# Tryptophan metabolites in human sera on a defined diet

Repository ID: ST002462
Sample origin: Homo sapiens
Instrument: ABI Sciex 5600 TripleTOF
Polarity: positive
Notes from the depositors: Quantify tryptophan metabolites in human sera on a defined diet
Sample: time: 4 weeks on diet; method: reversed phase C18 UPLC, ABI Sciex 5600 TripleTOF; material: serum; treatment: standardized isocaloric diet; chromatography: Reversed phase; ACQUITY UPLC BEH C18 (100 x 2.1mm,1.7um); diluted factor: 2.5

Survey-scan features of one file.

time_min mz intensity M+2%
10.27 145.967 9.0e1 -
10.27 245.107 8.1e1 -
10.27 125.996 7.2e1 -
10.31 373.262 4.0e2 -
10.31 107.094 2.5e2 -
10.31 291.188 1.2e2 -
10.31 158.132 7.7e1 -
10.31 74.064 6.1e1 -
10.35 387.282 4.0e2 -
10.35 364.257 2.6e2 -
10.35 91.061 2.3e2 -
10.35 345.225 1.9e2 -
10.35 97.961 1.3e2 -
10.35 159.978 1.1e2 -
10.35 258.123 1.1e2 -
10.39 129.065 2.8e2 -
10.39 219.197 2.8e2 -
10.39 293.169 2.2e2 -
10.39 135.129 2.0e2 -
10.39 319.186 1.8e2 -
10.39 355.211 1.6e2 -
10.39 367.339 1.1e2 -
10.39 222.171 1.1e2 -
10.39 336.165 1.0e2 -
10.39 101.068 1.0e2 -
10.39 239.183 9.1e1 -
10.39 167.158 8.4e1 -
10.39 201.092 5.5e1 -
10.43 95.093 5.0e2 -
10.43 427.278 3.7e2 -
10.43 313.131 3.5e2 -
10.43 252.161 3.0e2 -
10.43 276.263 2.5e2 -
10.43 137.144 2.4e2 -
10.43 133.112 2.0e2 -
10.43 119.096 1.8e2 -
10.43 121.111 1.7e2 -
10.43 207.157 1.7e2 -
10.43 312.251 1.7e2 -
10.43 348.252 1.7e2 -
